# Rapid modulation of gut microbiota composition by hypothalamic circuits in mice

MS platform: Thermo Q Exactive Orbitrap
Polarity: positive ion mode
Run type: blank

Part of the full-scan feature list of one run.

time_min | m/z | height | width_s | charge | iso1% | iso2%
9.00 | 130.0975 | 6.4e4 | 87 | - | - | -
9.00 | 81.0648 | 5.4e4 | 19 | - | - | -
9.00 | 81.0259 | 3.9e4 | 29 | - | - | -
9.00 | 212.9858 | 3.8e4 | 151 | - | - | -
9.00 | 100.0505 | 3.2e4 | 206 | - | - | -
9.00 | 224.1391 | 3.2e4 | 64 | - | - | -
9.00 | 74.0713 | 3.2e4 | 71 | - | - | -
9.00 | 177.0770 | 2.2e4 | 23 | - | - | -
9.00 | 178.0612 | 1.7e4 | 26 | - | - | -
9.05 | 106.0862 | 1.4e5 | 13 | - | - | -
9.05 | 85.0396 | 4.2e4 | 164 | - | - | -
9.05 | 171.1128 | 3.5e4 | 39 | - | - | -
9.16 | 134.1175 | 6.0e4 | 19 | - | - | -
9.21 | 66.0340 | 2.5e5 | 32 | - | - | -
9.21 | 246.8887 | 5.7e4 | 58 | - | - | -
9.21 | 307.8023 | 4.3e4 | 87 | - | - | -
9.21 | 138.9064 | 3.8e4 | 87 | - | - | -
9.21 | 110.5218 | 3.4e4 | 32 | - | - | -
9.21 | 156.1131 | 3.3e4 | 132 | - | - | -
9.21 | 144.0807 | 2.4e4 | 23 | - | - | -
9.21 | 139.0552 | 2.4e4 | 13 | - | - | -
9.21 | 179.1178 | 2.3e4 | 48 | - | - | -
9.21 | 309.7996 | 2.2e4 | 32 | - | - | -
9.26 | 127.0727 | 1.2e5 | 19 | - | - | -
9.26 | 96.0573 | 6.4e4 | 32 | - | - | -
9.26 | 138.0661 | 6.0e4 | 74 | - | - | -
9.26 | 184.0732 | 5.0e4 | 199 | - | - | -
9.26 | 195.1492 | 3.0e4 | 206 | - | - | -
9.26 | 111.0665 | 2.8e4 | 23 | - | - | -
9.26 | 212.1392 | 2.5e4 | 52 | - | - | -
9.26 | 354.9314 | 2.1e4 | 35 | - | - | -
9.26 | 154.8803 | 2.0e4 | 19 | - | - | -
9.32 | 110.0200 | 3.4e5 | 51 | - | - | -
9.32 | 72.0808 | 3.3e5 | 16 | - | - | -
9.32 | 140.9035 | 2.2e4 | 26 | - | - | -
9.37 | 80.9479 | 3.8e5 | 559 | - | - | -
9.37 | 138.9953 | 1.1e5 | 180 | - | - | -
9.37 | 181.0144 | 7.4e4 | 71 | - | - | -
9.37 | 355.3395 | 2.5e4 | 48 | - | - | -
9.37 | 208.1331 | 2.2e4 | 35 | - | - | -
